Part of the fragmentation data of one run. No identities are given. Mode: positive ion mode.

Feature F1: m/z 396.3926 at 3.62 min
|Ion m/z|RA|
|-----|-----|
|59.063|9999|
|101.060|1427|
|113.132|458|
|149.023|6899|
|249.077|671|
|261.147|1177|
|379.215|2744|
|396.395|4191|

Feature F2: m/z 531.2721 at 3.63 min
|Ion m/z|RA|
|-----|-----|
|119.086|5151|
|133.064|1772|
|195.032|299|
|235.147|239|
|243.104|432|
|263.124|442|
|307.117|469|
|397.204|872|
|411.184|700|
|514.338|276|
|531.274|9999|

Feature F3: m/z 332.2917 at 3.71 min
|Ion m/z|RA|
|-----|-----|
|59.064|404|
|105.035|1346|
|149.061|9999|
|187.106|1498|
|207.034|1261|
|223.056|1177|
|240.269|815|
|274.009|1522|
|297.174|906|
|315.258|700|

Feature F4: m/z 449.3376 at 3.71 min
|Ion m/z|RA|
|-----|-----|
|59.063|8974|
|219.174|403|
|262.837|662|
|414.272|554|
|431.368|848|
|449.337|9999|

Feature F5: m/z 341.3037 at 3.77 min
|Ion m/z|RA|
|-----|-----|
|57.071|570|
|71.091|1748|
|117.022|612|
|152.063|1162|
|153.076|1400|
|158.992|713|
|215.022|2073|
|229.038|1712|
|229.158|1142|
|296.290|1298|
|323.190|678|
|341.299|9999|

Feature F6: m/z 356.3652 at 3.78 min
|Ion m/z|RA|
|-----|-----|
|59.063|5234|
|253.144|804|
|304.313|1291|
|322.325|1361|
|339.345|9999|

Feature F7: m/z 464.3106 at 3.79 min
|Ion m/z|RA|
|-----|-----|
|165.089|1233|
|181.026|1300|
|423.330|765|
|429.369|1044|
|431.088|748|
|447.288|9999|
|447.390|876|
|464.313|3322|

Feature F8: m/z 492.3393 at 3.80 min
|Ion m/z|RA|
|-----|-----|
|116.970|425|
|195.035|4187|
|251.046|1680|
|307.108|1682|
|363.172|9999|
|419.241|4323|
|475.298|7431|
|475.321|1933|
|492.345|8598|

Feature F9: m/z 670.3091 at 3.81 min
|Ion m/z|RA|
|-----|-----|
|541.156|1411|
|597.213|3579|
|653.278|9999|
|653.362|3554|
|670.315|574|

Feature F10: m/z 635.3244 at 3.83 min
|Ion m/z|RA|
|-----|-----|
|59.063|187|
|203.143|115|
|219.172|729|
|223.050|504|
|241.191|241|
|279.116|214|
|298.315|245|
|361.097|539|
|467.124|248|
|467.140|715|
|519.110|123|
|523.196|1343|
|523.217|540|
|530.998|249|
|579.228|130|
|579.261|1299|
|579.277|438|
|635.327|9999|

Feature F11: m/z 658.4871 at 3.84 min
|Ion m/z|RA|
|-----|-----|
|133.064|251|
|177.090|2320|
|459.257|467|
|459.278|102|
|641.460|345|
|658.489|9999|

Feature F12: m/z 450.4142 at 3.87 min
|Ion m/z|RA|
|-----|-----|
|59.062|1260|
|89.059|755|
|133.086|529|
|151.096|1631|
|155.070|790|
|195.038|504|
|285.280|478|
|329.303|513|
|341.054|558|
|347.315|9999|
|415.354|994|
|433.207|5117|
|433.314|426|
|433.385|3737|
|450.413|3706|

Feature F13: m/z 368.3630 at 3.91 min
|Ion m/z|RA|
|-----|-----|
|59.063|8533|
|87.046|782|
|101.061|6439|
|102.092|411|
|117.093|550|
|149.025|2389|
|159.100|705|
|195.036|1064|
|217.144|898|
|308.183|803|
|310.314|1790|
|333.179|464|
|333.207|1623|
|333.269|1762|
|351.204|1619|
|351.238|9999|
|351.320|571|
|368.360|6341|

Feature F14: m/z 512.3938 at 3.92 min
|Ion m/z|RA|
|-----|-----|
|101.062|1070|
|133.066|1527|
|133.088|2192|
|177.091|9999|
|177.111|1379|
|221.137|685|
|327.199|7911|
|363.323|549|
|379.358|2131|
|421.364|2305|
|431.359|1912|
|449.365|1342|
|467.398|747|
|477.357|2201|
|494.328|512|
|495.254|641|
|495.304|513|
|495.374|7945|

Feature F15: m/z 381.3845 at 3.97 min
|Ion m/z|RA|
|-----|-----|
|116.971|415|
|149.019|938|
|172.934|1515|
|172.943|1010|
|195.039|2145|
|233.000|977|
|239.002|2969|
|252.048|2439|
|260.957|9716|
|261.026|2483|
|278.930|641|
|328.254|2782|
|336.333|704|
|364.311|1466|
|381.384|9999|

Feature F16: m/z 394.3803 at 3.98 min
|Ion m/z|RA|
|-----|-----|
|59.063|9999|
|149.025|1272|
|195.120|3291|
|232.980|1850|
|251.001|649|
|293.006|2192|
|311.020|1084|
|334.313|500|
|377.309|464|
|377.333|1924|
|377.349|663|
|394.378|4780|

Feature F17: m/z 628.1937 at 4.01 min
|Ion m/z|RA|
|-----|-----|
|207.034|469|
|223.064|2185|
|266.999|1575|
|281.051|1848|
|297.084|743|
|341.018|1954|
|355.071|8398|
|371.102|9999|
|429.090|1682|
|445.118|2761|
|593.162|863|
|611.167|626|
|628.195|5273|

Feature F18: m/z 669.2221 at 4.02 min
|Ion m/z|RA|
|-----|-----|
|59.063|1953|
|195.039|203|
|279.099|909|
|548.962|680|
|607.126|358|
|669.224|9999|

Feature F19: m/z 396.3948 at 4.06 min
|Ion m/z|RA|
|-----|-----|
|59.063|9999|
|101.060|870|
|149.023|4201|
|249.078|489|
|261.148|546|
|379.212|2110|
|396.396|2717|

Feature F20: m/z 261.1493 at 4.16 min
|Ion m/z|RA|
|-----|-----|
|71.952|1349|
|98.977|9999|
|99.981|3379|
|139.996|1814|
|141.004|4956|
|141.037|944|
|158.997|6264|
|159.971|1006|
|159.994|6035|
|180.983|3208|

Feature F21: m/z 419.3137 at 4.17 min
|Ion m/z|RA|
|-----|-----|
|57.073|617|
|71.087|3135|
|85.105|2295|
|127.147|4032|
|149.025|9999|
|217.013|535|
|275.155|1354|
|293.177|1864|
|314.992|1127|
|384.316|1422|
|401.347|727|

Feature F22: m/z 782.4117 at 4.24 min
|Ion m/z|RA|
|-----|-----|
|184.075|1359|
|216.124|62|
|298.203|133|
|391.749|55|
|568.335|83|
|588.448|170|
|674.926|127|
|675.409|164|
|723.488|113|
|765.477|58|
|765.572|78|
|782.414|9999|

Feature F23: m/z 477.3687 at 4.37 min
|Ion m/z|RA|
|-----|-----|
|59.063|3747|
|183.040|359|
|195.035|1806|
|195.050|278|
|229.005|402|
|315.163|353|
|363.304|253|
|417.160|1219|
|435.159|415|
|460.297|427|
|477.371|9999|

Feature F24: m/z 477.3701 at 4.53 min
|Ion m/z|RA|
|-----|-----|
|59.063|4321|
|139.050|882|
|195.039|877|
|229.003|1222|
|252.948|571|
|363.308|513|
|365.180|686|
|376.291|348|
|400.257|359|
|417.035|366|
|417.190|366|
|435.170|687|
|436.299|375|
|436.319|875|
|442.318|629|
|460.248|385|
|460.277|1155|
|477.365|9999|

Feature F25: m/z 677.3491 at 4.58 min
|Ion m/z|RA|
|-----|-----|
|303.306|417|
|304.312|704|
|321.317|643|
|322.320|999|
|338.343|7377|
|339.345|9999|
|340.349|3745|

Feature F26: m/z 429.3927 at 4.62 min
|Ion m/z|RA|
|-----|-----|
|67.056|986|
|81.068|648|
|109.101|9999|
|127.112|1484|
|267.263|567|
|267.272|713|
|393.376|4633|
|411.380|9740|

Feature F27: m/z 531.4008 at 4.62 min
|Ion m/z|RA|
|-----|-----|
|119.086|1322|
|189.126|9999|
|195.043|5078|
|265.107|2960|
|513.388|8241|
|531.403|8383|

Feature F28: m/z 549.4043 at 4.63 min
|Ion m/z|RA|
|-----|-----|
|165.091|1189|
|166.094|730|
|197.138|459|
|265.107|2481|
|266.109|1155|
|431.390|679|
|432.385|1687|
|514.395|864|
|532.409|9999|
|549.404|2195|

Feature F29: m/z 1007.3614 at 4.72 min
|Ion m/z|RA|
|-----|-----|
|479.083|432|
|895.234|3667|
|951.297|2470|
|1007.357|9999|

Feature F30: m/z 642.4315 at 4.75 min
|Ion m/z|RA|
|-----|-----|
|512.191|1074|
|513.197|1035|
|568.253|492|
|569.258|1179|
|624.317|485|
|625.321|9999|

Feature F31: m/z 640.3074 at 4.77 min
|Ion m/z|RA|
|-----|-----|
|454.127|508|
|455.129|603|
|510.189|1642|
|511.192|2724|
|566.251|777|
|567.254|2622|
|622.313|900|
|623.315|9999|

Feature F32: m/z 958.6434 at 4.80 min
|Ion m/z|RA|
|-----|-----|
|509.184|893|
|565.247|1005|
|621.309|9999|
|958.640|4384|

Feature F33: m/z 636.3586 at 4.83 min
|Ion m/z|RA|
|-----|-----|
|265.096|641|
|337.157|2062|
|509.174|2489|
|556.459|558|
|565.228|562|
|565.263|749|
|589.268|1291|
|601.442|580|
|619.297|9999|
|619.420|588|
|621.311|5942|

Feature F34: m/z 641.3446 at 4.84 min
|Ion m/z|RA|
|-----|-----|
|511.191|925|
|512.195|1366|
|567.254|502|
|568.257|1305|
|623.316|575|
|624.320|9999|
|641.346|1457|

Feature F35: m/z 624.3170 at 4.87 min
|Ion m/z|RA|
|-----|-----|
|223.053|229|
|224.056|191|
|225.058|192|
|272.214|174|
|280.120|164|
|281.123|173|
|336.182|219|
|337.186|202|
|435.160|126|
|454.130|232|
|455.129|379|
|456.131|362|
|510.191|265|
|511.192|1091|
|512.194|1575|
|567.258|504|
|568.257|1418|
|624.321|9999|

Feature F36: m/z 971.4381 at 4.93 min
|Ion m/z|RA|
|-----|-----|
|509.188|1577|
|510.199|412|
|565.252|2961|
|566.264|434|
|621.316|9999|
|622.315|4284|
|638.343|2035|
|639.346|1383|
|643.293|2890|
|644.317|463|
|667.230|628|
|679.369|633|
|683.236|1907|
|684.221|1153|
|777.609|508|
|971.447|1042|

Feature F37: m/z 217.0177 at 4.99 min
|Ion m/z|RA|
|-----|-----|
|55.057|198|
|83.049|292|
|98.976|428|
|101.060|84|
|111.044|622|
|113.059|81|
|115.965|234|
|127.075|155|
|133.974|234|
|155.070|1318|
|157.020|100|
|157.974|124|
|158.010|191|
|173.081|1459|
|175.984|627|
|199.093|172|
|199.106|91|
|217.018|9999|

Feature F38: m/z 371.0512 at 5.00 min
|Ion m/z|RA|
|-----|-----|
|59.063|5956|
|116.967|4038|
|129.057|1534|
|134.975|743|
|147.063|948|
|184.857|773|
|195.036|8490|
|232.989|868|
|268.263|3027|
|268.947|2099|
|292.998|731|
|310.993|2507|
|311.008|1128|
|329.000|2837|
|329.016|774|
|354.203|803|
|354.364|2944|
|371.055|9999|

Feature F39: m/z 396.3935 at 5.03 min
|Ion m/z|RA|
|-----|-----|
|57.074|1047|
|59.063|9999|
|71.088|438|
|101.061|2968|
|149.024|7226|
|249.077|1094|
|351.246|975|
|379.207|2278|
|379.229|422|
|379.248|844|
|396.392|3881|

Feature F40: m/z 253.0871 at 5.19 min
|Ion m/z|RA|
|-----|-----|
|59.064|3523|
|116.969|4877|
|195.037|9999|

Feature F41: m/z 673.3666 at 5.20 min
|Ion m/z|RA|
|-----|-----|
|195.037|5383|
|315.076|2280|
|479.321|8440|
|479.376|5624|
|673.375|9999|

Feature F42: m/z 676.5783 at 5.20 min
|Ion m/z|RA|
|-----|-----|
|184.074|9999|
|185.077|1774|

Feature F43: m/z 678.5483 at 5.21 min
|Ion m/z|RA|
|-----|-----|
|125.000|98|
|184.073|2295|
|185.077|1057|
|186.077|1077|
|187.081|97|
|660.551|150|
|678.551|9999|

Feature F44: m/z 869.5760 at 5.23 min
|Ion m/z|RA|
|-----|-----|
|184.073|1876|
|675.544|9999|
|869.575|2240|

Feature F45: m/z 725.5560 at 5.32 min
|Ion m/z|RA|
|-----|-----|
|184.073|1174|
|540.472|110|
|541.478|333|
|542.482|1105|
|665.469|276|
|666.474|1592|
|684.236|228|
|723.223|95|
|725.551|9999|

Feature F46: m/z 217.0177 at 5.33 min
|Ion m/z|RA|
|-----|-----|
|55.059|702|
|98.978|620|
|101.064|370|
|111.042|517|
|113.058|104|
|115.965|317|
|129.053|111|
|129.982|56|
|133.974|170|
|143.968|88|
|155.072|1108|
|158.015|62|
|161.092|124|
|173.082|1161|
|175.987|288|
|217.018|9999|

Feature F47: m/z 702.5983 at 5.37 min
|Ion m/z|RA|
|-----|-----|
|184.074|9999|
|185.077|1893|
|684.555|418|

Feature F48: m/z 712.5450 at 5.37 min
|Ion m/z|RA|
|-----|-----|
|184.073|4860|
|540.476|2697|
|664.467|4340|
|701.558|9999|
|702.556|637|
|712.539|6357|

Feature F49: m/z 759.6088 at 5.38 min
|Ion m/z|RA|
|-----|-----|
|184.074|2876|
|701.561|9999|

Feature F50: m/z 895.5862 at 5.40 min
|Ion m/z|RA|
|-----|-----|
|184.074|1915|
|701.558|9999|
|895.588|1315|

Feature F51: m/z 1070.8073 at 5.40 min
|Ion m/z|RA|
|-----|-----|
|500.465|401|
|621.359|230|
|664.456|68|
|680.398|124|
|691.003|270|
|701.571|105|
|720.533|1036|
|721.041|85|
|723.543|496|
|724.542|191|
|724.569|85|
|739.489|129|
|739.521|287|
|863.468|116|
|863.505|70|
|999.859|100|
|1067.472|103|
|1070.816|9999|

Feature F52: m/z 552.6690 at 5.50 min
|Ion m/z|RA|
|-----|-----|
|59.062|1745|
|59.073|555|
|106.088|447|
|239.095|671|
|517.497|1479|
|552.672|9999|

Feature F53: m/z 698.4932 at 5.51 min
|Ion m/z|RA|
|-----|-----|
|119.086|1511|
|184.074|98|
|195.037|100|
|385.298|235|
|395.326|95|
|533.354|166|
|533.391|416|
|639.438|273|
|653.444|2239|
|653.498|123|
|681.395|188|
|698.501|9999|

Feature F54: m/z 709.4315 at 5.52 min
|Ion m/z|RA|
|-----|-----|
|59.066|380|
|184.073|838|
|253.087|470|
|280.259|276|
|411.069|83|
|489.496|364|
|515.427|93|
|679.501|537|
|692.392|1083|
|709.433|9999|

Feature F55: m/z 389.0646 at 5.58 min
|Ion m/z|RA|
|-----|-----|
|116.968|2654|
|134.978|411|
|195.036|9999|
|371.056|1778|
|389.066|643|

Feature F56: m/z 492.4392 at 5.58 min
|Ion m/z|RA|
|-----|-----|
|141.164|1802|
|149.019|823|
|251.049|2746|
|251.064|1946|
|289.190|1146|
|307.099|591|
|307.112|2047|
|363.171|8280|
|419.237|9833|
|429.372|4016|
|447.344|4455|
|447.361|713|
|475.294|9999|
|475.327|2573|
|492.444|4941|

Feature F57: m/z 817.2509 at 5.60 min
|Ion m/z|RA|
|-----|-----|
|59.063|1300|
|179.106|906|
|184.073|686|
|219.175|2573|
|220.178|440|
|233.186|360|
|308.129|334|
|364.192|218|
|424.238|235|
|688.398|499|
|744.437|249|
|744.475|539|
|752.518|250|
|758.453|314|
|759.582|817|
|765.522|210|
|800.516|1882|
|817.259|9999|

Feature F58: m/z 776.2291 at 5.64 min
|Ion m/z|RA|
|-----|-----|
|184.073|3749|
|223.065|818|
|281.050|1585|
|297.078|661|
|341.018|1223|
|355.071|4026|
|371.099|3150|
|429.090|1646|
|445.123|1695|
|503.109|819|
|519.140|874|
|571.473|829|
|593.456|5440|
|593.485|890|
|717.451|6629|
|730.552|1543|
|749.533|1188|
|776.232|9999|

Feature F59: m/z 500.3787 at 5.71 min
|Ion m/z|RA|
|-----|-----|
|59.055|581|
|117.091|545|
|175.130|1333|
|213.166|735|
|233.168|577|
|291.224|430|
|425.311|779|
|483.364|5351|
|500.382|9999|

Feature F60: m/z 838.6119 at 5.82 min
|Ion m/z|RA|
|-----|-----|
|184.074|1149|
|780.553|9999|
|838.606|1867|

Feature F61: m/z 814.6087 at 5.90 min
|Ion m/z|RA|
|-----|-----|
|184.074|1327|
|756.555|9999|
|814.606|1771|

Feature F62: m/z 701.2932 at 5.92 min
|Ion m/z|RA|
|-----|-----|
|86.096|590|
|184.075|9999|
|683.547|2215|

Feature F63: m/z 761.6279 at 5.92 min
|Ion m/z|RA|
|-----|-----|
|184.073|2534|
|703.574|9999|
|761.624|1272|

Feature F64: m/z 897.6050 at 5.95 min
|Ion m/z|RA|
|-----|-----|
|184.073|1811|
|703.575|9999|
|897.605|1582|

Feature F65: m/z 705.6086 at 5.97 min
|Ion m/z|RA|
|-----|-----|
|184.074|9999|
|185.077|3401|
|186.078|1428|
|687.572|429|

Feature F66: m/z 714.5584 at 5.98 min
|Ion m/z|RA|
|-----|-----|
|184.074|4316|
|542.493|2534|
|573.488|2815|
|666.484|3767|
|703.576|9999|
|704.579|638|
|714.549|5717|

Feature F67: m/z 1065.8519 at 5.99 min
|Ion m/z|RA|
|-----|-----|
|184.074|1372|
|666.486|1510|
|703.577|9999|
|704.577|1849|
|725.559|6459|
|726.562|506|
|1065.856|3479|

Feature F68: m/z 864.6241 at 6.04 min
|Ion m/z|RA|
|-----|-----|
|184.074|1025|
|806.571|9999|
|864.622|1916|

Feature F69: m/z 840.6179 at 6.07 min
|Ion m/z|RA|
|-----|-----|
|184.074|1257|
|782.569|9999|
|840.621|1795|

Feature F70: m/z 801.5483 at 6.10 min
|Ion m/z|RA|
|-----|-----|
|184.072|2692|
|219.174|9999|
|618.524|580|
|742.497|765|
|784.527|1838|

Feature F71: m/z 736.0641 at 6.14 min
|Ion m/z|RA|
|-----|-----|
|86.102|415|
|184.074|9638|
|185.076|3937|
|186.077|2219|
|187.082|816|
|528.522|412|
|732.543|727|
|736.059|9999|

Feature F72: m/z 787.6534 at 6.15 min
|Ion m/z|RA|
|-----|-----|
|184.074|4398|
|727.577|876|
|729.591|9999|

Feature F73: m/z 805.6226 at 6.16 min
|Ion m/z|RA|
|-----|-----|
|184.073|3852|
|622.484|734|
|746.481|615|
|782.568|699|
|783.571|205|
|805.616|9999|

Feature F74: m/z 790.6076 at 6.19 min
|Ion m/z|RA|
|-----|-----|
|184.074|2497|
|369.352|1048|
|404.391|408|
|732.553|9999|
|756.558|842|
|757.559|821|

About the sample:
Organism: Homo sapiens
Study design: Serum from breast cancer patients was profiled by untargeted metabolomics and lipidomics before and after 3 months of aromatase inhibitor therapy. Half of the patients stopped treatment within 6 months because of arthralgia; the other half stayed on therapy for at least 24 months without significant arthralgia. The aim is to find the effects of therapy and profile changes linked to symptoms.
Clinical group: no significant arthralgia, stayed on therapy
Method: positive mode
Time: 3 months
Treatment: aromatase inhibitor therapy
Material: serum
Study: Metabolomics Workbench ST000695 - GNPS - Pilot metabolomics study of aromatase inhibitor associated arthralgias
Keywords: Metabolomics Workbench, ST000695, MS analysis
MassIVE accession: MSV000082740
